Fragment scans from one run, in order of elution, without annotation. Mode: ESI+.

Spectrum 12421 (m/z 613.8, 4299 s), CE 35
Mass       Int.
=====================
455.8      100
601.8      79
565.1      51
277.6      46
518.2      43
371.1      39
464.2      34
481.3      32
536.0      32
468.8      29
526.0      28
302.9      28
555.4      24
363.7      22

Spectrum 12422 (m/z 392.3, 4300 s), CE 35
Mass       Int.
=====================
343.3      100
149.0      92
374.5      85
261.3      83
166.9      57
167.9      35
149.9      34
193.0      33
280.2      32
346.1      31
279.0      26
357.5      26
272.2      21
262.0      18

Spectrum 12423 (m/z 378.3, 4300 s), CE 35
Mass       Int.
=====================
360.3      100
336.9      40
307.4      25
361.2      23
347.2      21
332.3      20
147.2      17
175.1      16
228.1      14
263.8      14
159.3      14
315.6      12
342.8      12
229.8      11

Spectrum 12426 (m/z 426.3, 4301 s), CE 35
Mass       Int.
=====================
417.5      100
335.3      97
372.0      78
338.5      70
408.2      65
412.1      50
326.2      46
283.3      42
319.0      39
254.0      38
396.2      30
409.2      28
406.9      25
373.5      22

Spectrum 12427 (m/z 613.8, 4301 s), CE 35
Mass       Int.
=====================
612.1      100
595.1      99
579.2      94
598.9      71
596.6      48
455.6      47
491.9      46
321.3      45
597.4      25
552.1      25
237.0      23
497.4      17
569.1      15
571.3      15

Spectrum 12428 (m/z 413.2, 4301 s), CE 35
Mass       Int.
=====================
395.5      100
269.3      26
394.7      18
313.3      18
301.0      15
299.3      14
327.4      13
353.0      12
341.3      12
227.1      12
339.3      12
367.3      11
255.2      10
372.3      9

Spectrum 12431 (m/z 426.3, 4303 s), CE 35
Mass       Int.
=====================
407.9      100
409.4      59
339.2      40
252.3      28
391.1      27
356.7      25
395.2      25
240.8      23
355.0      21
289.0      21
133.0      19
398.7      16
171.2      14
313.8      13

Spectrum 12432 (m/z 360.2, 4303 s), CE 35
Mass       Int.
=====================
342.2      100
324.9      54
187.2      25
253.0      18
343.0      17
109.0      16
251.2      15
211.4      13
289.5      13
153.1      10
217.3      10
307.3      10
249.3      8
293.5      7

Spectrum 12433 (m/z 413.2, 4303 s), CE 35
Mass       Int.
=====================
395.4      100
240.0      18
255.1      16
285.1      14
269.4      13
241.2      13
253.6      12
301.2      11
299.6      11
313.1      10
297.2      9
341.3      9
282.3      8
310.9      7

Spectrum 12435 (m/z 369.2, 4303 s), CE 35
Mass       Int.
=====================
351.3      100
281.2      21
309.1      18
311.2      15
350.5      9
228.9      9
323.2      8
255.0      7
327.1      7
195.1      6
308.3      6
305.9      6
147.0      6
333.1      6

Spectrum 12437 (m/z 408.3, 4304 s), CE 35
Mass       Int.
=====================
390.5      100
372.9      24
389.2      16
337.2      14
269.3      13
268.2      13
301.0      11
200.8      11
385.2      10
243.3      10
352.5      10
255.2      9
359.5      8
155.1      8

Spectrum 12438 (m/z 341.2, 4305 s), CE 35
Mass       Int.
=====================
323.2      100
247.2      11
305.3      4
231.1      2
245.2      2
295.3      2
163.0      2

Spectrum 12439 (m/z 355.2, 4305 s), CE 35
Mass       Int.
=====================
337.3      100
313.8      31
319.2      6
225.1      3
261.4      3
331.6      3
253.2      3
311.3      2
239.3      2
182.6      2
203.2      2
309.5      2
281.3      2
321.2      2

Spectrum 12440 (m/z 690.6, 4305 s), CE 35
Mass       Int.
=====================
637.3      100
673.1      99
654.2      96
272.0      80
444.5      52
458.4      49
418.9      46
644.6      36
631.4      27
662.8      27
557.2      24
417.2      22
667.7      22
669.6      22

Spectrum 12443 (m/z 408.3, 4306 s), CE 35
Mass       Int.
=====================
390.5      100
366.9      27
283.2      18
337.3      18
341.2      14
391.3      12
376.9      9
334.4      9
261.2      8
359.2      8
265.5      8
373.1      7
348.2      7
294.2      6

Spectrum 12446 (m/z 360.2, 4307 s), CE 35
Mass       Int.
=====================
342.2      100
341.2      45
275.3      24
324.3      19
343.1      18
310.9      16
325.3      14
179.1      12
289.1      11
329.1      9
252.3      9
241.1      9
161.0      9
234.8      9

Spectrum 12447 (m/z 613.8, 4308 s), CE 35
Mass       Int.
=====================
560.9      100
558.2      88
595.5      77
337.9      66
553.8      45
469.3      43
568.2      40
311.4      36
416.0      35
567.4      33
577.2      31

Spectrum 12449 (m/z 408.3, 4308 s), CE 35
Mass       Int.
=====================
390.4      100
355.3      34
391.3      31
372.9      22
362.2      21
337.2      19
347.1      19
311.0      14
367.2      13
287.1      11
315.2      10
282.9      9
265.6      8
341.4      7

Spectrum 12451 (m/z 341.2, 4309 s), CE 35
Mass       Int.
=====================
323.3      100
247.2      6
305.4      3
161.0      3
173.1      3
299.5      2
225.1      2
217.0      2

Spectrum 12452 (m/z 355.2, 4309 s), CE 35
Mass       Int.
=====================
337.2      100
313.9      38
327.2      4
243.3      4
331.3      4
207.0      3
149.1      2
319.5      2
209.2      2

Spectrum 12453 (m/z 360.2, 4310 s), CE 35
Mass       Int.
=====================
251.1      100
217.3      77
342.0      63
343.0      62
233.2      40
265.0      33
207.3      29
252.4      29
127.0      25
239.1      25
326.1      25
235.3      24
292.1      21
293.2      21

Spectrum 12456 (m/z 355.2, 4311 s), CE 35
Mass       Int.
=====================
337.3      100
313.7      27
346.4      4
331.7      3
261.2      3
331.0      2
253.1      2

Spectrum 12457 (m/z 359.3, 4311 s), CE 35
Mass       Int.
=====================
341.3      100
251.2      14
310.2      7
299.2      6
338.2      6
265.3      6
313.5      5
187.0      4
323.2      4
274.4      4
331.1      3
219.1      3
132.9      3
255.1      3

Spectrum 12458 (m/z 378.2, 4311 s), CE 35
Mass       Int.
=====================
361.1      100
360.1      63
289.1      51
343.0      35
197.3      32
300.7      30
191.3      26
291.5      20
205.1      19
151.1      19
279.2      18
309.6      16
220.2      15
290.2      13

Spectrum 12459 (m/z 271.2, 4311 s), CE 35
Mass       Int.
=====================
253.3      100
252.7      33
193.1      9
175.2      5
146.7      5
144.9      5
168.9      4
190.8      4
227.2      3
197.1      3
155.1      3

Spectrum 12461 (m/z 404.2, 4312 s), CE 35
Mass       Int.
=====================
387.1      100
355.2      54
337.0      40
374.6      15
326.3      14
373.0      13
345.9      7
354.2      7
395.5      7
361.5      6
318.3      5
343.8      4
320.2      3
121.9      2

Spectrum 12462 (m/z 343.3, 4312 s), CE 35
Mass       Int.
=====================
325.3      100

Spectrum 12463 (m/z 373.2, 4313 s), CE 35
Mass       Int.
=====================
355.1      100
310.0      21
216.2      9
280.9      8
328.3      8
243.3      7
308.3      7
281.7      6
169.0      6
205.2      5
229.0      5
338.2      4
355.8      4
259.3      4

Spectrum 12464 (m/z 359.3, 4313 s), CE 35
Mass       Int.
=====================
341.2      100
251.3      13
247.4      6
265.2      6
310.1      4
309.3      4
217.5      3
323.4      2
258.6      2
350.0      2
313.1      2
249.1      2

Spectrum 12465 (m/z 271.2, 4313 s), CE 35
Mass       Int.
=====================
253.0      100
242.9      11
229.1      8
250.7      6
224.9      5
147.2      4
238.5      4
235.3      4
155.2      3

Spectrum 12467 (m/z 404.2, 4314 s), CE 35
Mass       Int.
=====================
387.0      100
355.2      45
337.3      17
369.1      4
341.2      3
373.1      3
368.2      3

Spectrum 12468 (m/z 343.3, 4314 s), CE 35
Mass       Int.
=====================
325.3      100
305.3      3
228.9      3
307.4      2
279.3      2
301.9      2
308.4      2

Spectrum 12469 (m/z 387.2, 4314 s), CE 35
Mass       Int.
=====================
281.1      100
263.1      78
369.2      57
368.5      38
351.0      18
265.2      18
127.0      16
119.1      11
251.1      11
145.1      11
341.3      10
299.1      10
378.4      10
297.2      10

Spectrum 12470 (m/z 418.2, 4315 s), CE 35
Mass       Int.
=====================
387.2      100
369.2      7
281.0      6
267.0      3
263.2      2

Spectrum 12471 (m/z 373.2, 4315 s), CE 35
Mass       Int.
=====================
355.2      100
279.3      16
337.3      15
281.6      10
336.5      8
315.1      8
331.4      7
257.2      6
324.2      5
356.3      5
313.2      5
213.0      5
265.4      4
261.4      4

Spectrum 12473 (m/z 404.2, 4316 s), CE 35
Mass       Int.
=====================
387.2      100
355.2      18
386.6      16
337.3      5
341.3      3
239.1      2

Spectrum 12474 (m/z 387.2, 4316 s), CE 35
Mass       Int.
=====================
281.1      100
369.1      92
263.0      35
265.2      20
145.0      14
294.9      12
203.3      12
119.0      11
233.0      10
328.1      8
341.3      8
345.3      6
299.3      6
127.1      6

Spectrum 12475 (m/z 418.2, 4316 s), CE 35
Mass       Int.
=====================
387.2      100
369.1      8
281.1      6
386.6      5
266.8      4
355.3      3

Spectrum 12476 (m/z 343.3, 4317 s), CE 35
Mass       Int.
=====================
325.2      100
284.0      3
312.4      2

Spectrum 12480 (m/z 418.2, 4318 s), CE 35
Mass       Int.
=====================
387.1      100
281.2      6
369.2      5
267.2      4

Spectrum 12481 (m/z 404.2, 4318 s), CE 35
Mass       Int.
=====================
388.2      100
387.4      24
356.2      18
282.0      4
337.3      3
354.9      3
345.2      3
281.2      3
338.6      3
396.4      3

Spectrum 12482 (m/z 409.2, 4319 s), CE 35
Mass       Int.
=====================
289.1      100
391.2      37
390.4      31
270.6      20
332.5      19
337.0      17
379.3      13
373.6      11
323.4      11
333.4      9
330.7      9
219.0      9
371.1      8
341.3      8

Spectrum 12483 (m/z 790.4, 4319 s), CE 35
Mass       Int.
=====================
744.3      100
711.3      31
547.5      21
751.9      20
775.4      17
604.5      10
772.4      8

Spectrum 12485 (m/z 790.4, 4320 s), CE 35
Mass       Int.
=====================
790.4      100
709.9      72
731.3      46
502.4      38
717.7      32
476.3      23
516.6      17
771.8      17
705.4      14
360.9      10

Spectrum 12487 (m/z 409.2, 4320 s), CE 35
Mass       Int.
=====================
289.0      100
391.3      85
390.5      79
361.6      31
243.1      22
349.3      21
271.3      18
342.1      14
258.6      11
319.4      9
229.2      8
239.1      7
373.4      7
362.4      6

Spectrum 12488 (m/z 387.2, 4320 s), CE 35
Mass       Int.
=====================
282.1      100
263.4      37
281.2      37
370.3      36
357.3      32
265.3      30
264.2      21
324.9      20
127.0      19
328.1      18
371.1      17
245.2      15
274.1      14
234.0      14

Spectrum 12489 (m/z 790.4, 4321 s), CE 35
Mass       Int.
=====================
773.2      100
671.4      40
530.9      34
754.7      34
341.5      29
655.1      25
405.0      21
653.4      14
737.3      12
753.6      10

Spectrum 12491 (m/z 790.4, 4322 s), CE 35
Mass       Int.
=====================
772.6      100
604.8      95
605.7      78
632.1      58
554.5      46
265.2      34
403.5      34
441.1      34
445.3      29
509.3      27
665.2      26
755.3      24
769.2      23
722.1      21

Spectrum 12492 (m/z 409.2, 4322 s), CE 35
Mass       Int.
=====================
391.4      100
289.2      89
390.4      57
349.3      22
373.9      15
321.1      12
229.1      12
367.5      9
315.3      9
271.1      7
363.1      7
340.1      7
351.4      7
385.8      7

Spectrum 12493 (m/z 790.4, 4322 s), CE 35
Mass       Int.
=====================
745.4      100
772.6      58
742.1      52
674.6      37
693.4      27
773.2      24
363.7      23
684.0      20
719.7      18
769.1      17
455.5      15
777.4      15
756.9      10
491.3      9

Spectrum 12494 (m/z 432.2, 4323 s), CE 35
Mass       Int.
=====================
387.2      100
281.1      9
369.2      7
263.1      4
267.1      4
414.5      3
373.3      2

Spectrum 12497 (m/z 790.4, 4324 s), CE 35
Mass       Int.
=====================
377.6      100
562.2      99
741.1      64
774.7      44

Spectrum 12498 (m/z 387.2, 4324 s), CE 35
Mass       Int.
=====================
370.3      100
282.2      74
128.0      54
281.2      49
263.1      48
274.8      45
127.0      42
204.4      30
193.2      26
233.1      25
245.1      25
239.2      23
378.4      23
371.4      23

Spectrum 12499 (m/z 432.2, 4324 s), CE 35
Mass       Int.
=====================
387.1      100
267.1      6
369.3      5
280.9      3
265.2      3

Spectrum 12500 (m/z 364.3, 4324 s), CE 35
Mass       Int.
=====================
346.2      100
219.2      38
324.0      33
121.0      27
295.3      26
149.2      20
152.7      20
117.1      18
322.8      15
137.1      15
110.9      14
193.1      13
201.2      13
265.1      13

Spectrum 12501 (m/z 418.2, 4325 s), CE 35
Mass       Int.
=====================
388.2      100
387.3      18
370.2      9
401.4      7
281.1      5
274.9      3
282.1      3
263.8      3
266.3      3
313.3      2

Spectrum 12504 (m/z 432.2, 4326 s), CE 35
Mass       Int.
=====================
387.1      100
281.3      7
369.1      6
319.2      5
415.2      5
329.2      5
414.4      4
224.3      4
391.1      4
169.1      3
413.4      2
339.3      2

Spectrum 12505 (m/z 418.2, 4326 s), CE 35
Mass       Int.
=====================
388.3      100
387.6      29
282.1      8
401.2      7
369.5      4
267.9      3
187.1      2
370.3      2
355.2      2

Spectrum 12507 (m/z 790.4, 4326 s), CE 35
Mass       Int.
=====================
781.5      100
456.0      88
757.9      77
512.8      71
718.0      59
567.1      53

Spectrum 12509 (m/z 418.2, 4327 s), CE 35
Mass       Int.
=====================
388.1      100
387.4      22
370.1      5
401.2      3
263.3      3
267.2      3
281.5      2
355.5      2
253.0      2

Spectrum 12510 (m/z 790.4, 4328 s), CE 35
Mass       Int.
=====================
619.8      100
762.5      61
709.9      55
774.4      39
734.3      39
746.2      39
719.4      36
693.7      35
775.0      34
775.6      25

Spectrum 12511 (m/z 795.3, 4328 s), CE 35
Mass       Int.
=====================
777.2      100
741.1      86
409.1      86
523.0      48
744.5      45
479.5      25
712.9      23

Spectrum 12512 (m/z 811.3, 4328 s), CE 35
Mass       Int.
=====================
568.5      100
562.5      93
625.6      86
773.8      76
587.5      49
259.0      44
484.6      38

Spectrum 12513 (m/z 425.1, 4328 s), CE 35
Mass       Int.
=====================
407.4      100
282.2      42
367.3      42
323.1      40
230.3      30
312.4      28
379.9      27
353.0      26
285.0      25
378.7      24
325.4      24
383.9      21
331.4      20
405.7      18

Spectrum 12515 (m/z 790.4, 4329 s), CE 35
Mass       Int.
=====================
283.3      100
774.5      70
755.9      42
594.2      38
595.0      33
607.6      28
749.4      23

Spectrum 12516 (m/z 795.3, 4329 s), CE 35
Mass       Int.
=====================
409.2      100
265.8      36
509.6      15
741.2      12
479.5      10
776.8      9
732.8      6
724.9      6
763.1      5

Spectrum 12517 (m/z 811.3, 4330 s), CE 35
Mass       Int.
=====================
773.2      100
634.7      74
664.0      67
778.4      50

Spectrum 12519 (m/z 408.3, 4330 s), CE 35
Mass       Int.
=====================
289.2      100
391.3      25
358.9      25
390.4      18
367.1      14
376.7      13
261.4      13
181.2      12
379.2      7
174.9      7
147.2      7
294.4      6
253.1      6
186.9      5

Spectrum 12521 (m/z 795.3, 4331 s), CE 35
Mass       Int.
=====================
409.3      100
759.5      65
787.9      44
736.9      22
286.8      21
514.3      18
511.3      18
246.1      14
777.9      14

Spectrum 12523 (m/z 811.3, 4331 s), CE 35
Mass       Int.
=====================
725.2      100
718.5      63
792.5      49
651.8      32
309.7      28
793.4      27
677.3      23
794.3      18

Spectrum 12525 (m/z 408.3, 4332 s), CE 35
Mass       Int.
=====================
390.3      100
289.1      75
390.9      63
320.2      46
279.2      24
327.4      18
218.9      16
170.7      15
359.4      13
167.2      13
245.6      12
281.1      12
213.2      10
355.4      10

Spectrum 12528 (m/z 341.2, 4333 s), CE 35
Mass       Int.
=====================
323.3      100
247.3      7
295.2      4
227.2      3
241.2      3
257.3      3
185.2      3
163.0      3
161.0      3
228.4      3
281.2      2
299.4      2

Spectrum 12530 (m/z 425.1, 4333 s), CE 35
Mass       Int.
=====================
407.3      100
368.1      57
351.3      49
393.2      48
403.5      46
337.3      45
389.9      25
383.6      25
324.1      23
379.3      23
180.9      19
366.1      19
149.2      18
282.1      16

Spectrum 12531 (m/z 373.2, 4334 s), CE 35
Mass       Int.
=====================
355.4      100
327.5      88
253.9      54
157.1      27
212.7      27
149.1      27
279.2      26
211.4      23
356.1      20
120.5      14

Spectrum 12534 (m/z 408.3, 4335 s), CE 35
Mass       Int.
=====================
289.1      100
390.0      47
379.4      26
341.1      20
373.4      16
372.2      15
278.5      14
261.0      13
141.1      13
367.2      12
348.4      12
390.8      11
201.1      10
385.4      8

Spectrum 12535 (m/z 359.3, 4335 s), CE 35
Mass       Int.
=====================
341.2      100
251.2      18
313.2      12
323.5      10
341.8      10
349.8      8
265.3      6
336.8      6
144.8      3
245.2      3
275.2      3
281.4      3
168.9      3
338.3      3

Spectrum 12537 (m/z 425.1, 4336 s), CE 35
Mass       Int.
=====================
384.3      100
286.4      78
256.9      75
403.8      73
364.9      59
193.6      58
339.5      56
237.3      42
167.1      42
406.7      42
319.1      39
261.4      34
343.3      23

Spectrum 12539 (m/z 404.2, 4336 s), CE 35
Mass       Int.
=====================
387.1      100
369.3      4
341.3      2
355.3      2

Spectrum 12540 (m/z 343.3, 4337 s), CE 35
Mass       Int.
=====================
325.3      100
307.3      4

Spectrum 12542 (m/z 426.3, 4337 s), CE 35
Mass       Int.
=====================
408.9      100
391.1      83
363.7      76
390.4      29
267.1      27
263.5      21
280.3      19

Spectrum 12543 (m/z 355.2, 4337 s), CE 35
Mass       Int.
=====================
337.3      100
314.1      35
336.7      16
313.5      14
331.5      8
319.1      5
281.6      4
167.1      3
299.2      3
261.7      3
161.0      3
338.4      3
261.0      2

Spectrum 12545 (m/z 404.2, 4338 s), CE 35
Mass       Int.
=====================
387.1      100
386.5      7
355.3      3
337.4      3

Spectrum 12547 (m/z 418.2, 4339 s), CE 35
Mass       Int.
=====================
387.1      100
281.1      5
369.2      5
267.1      5

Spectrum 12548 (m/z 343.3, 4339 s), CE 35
Mass       Int.
=====================
325.2      100
326.4      4
302.0      3
307.2      2
294.4      2

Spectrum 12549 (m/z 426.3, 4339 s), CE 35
Mass       Int.
=====================
408.4      100
407.5      62
389.8      48
167.0      43
377.4      13
298.2      13
338.0      13
186.8      12
340.9      12
294.2      11
409.3      10
382.3      9
391.4      8
164.1      7

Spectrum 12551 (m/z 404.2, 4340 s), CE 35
Mass       Int.
=====================
387.1      100
355.2      6
369.0      2

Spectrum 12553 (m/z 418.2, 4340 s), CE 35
Mass       Int.
=====================
387.1      100
369.1      7
281.2      6
266.9      3
263.1      2

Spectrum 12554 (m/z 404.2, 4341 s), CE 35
Mass       Int.
=====================
388.1      100
386.8      15
333.2      11
364.3      8
382.3      8
369.4      8
356.3      5
341.4      4
374.4      4
370.3      3
345.3      3
281.0      3
332.2      3

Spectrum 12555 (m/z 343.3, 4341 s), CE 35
Mass       Int.
=====================
325.3      100
307.2      7
279.9      2

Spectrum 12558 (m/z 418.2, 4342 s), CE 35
Mass       Int.
=====================
387.1      100
369.2      7
281.1      6
355.1      4
127.1      3

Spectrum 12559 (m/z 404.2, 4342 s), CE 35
Mass       Int.
=====================
387.8      100
388.4      95
356.1      13
374.1      6
372.9      5
294.9      4
349.3      3
342.3      2
275.2      2

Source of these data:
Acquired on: LTQ-FT (Thermo Fisher Scientific)
Sample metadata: blank or medium control
Data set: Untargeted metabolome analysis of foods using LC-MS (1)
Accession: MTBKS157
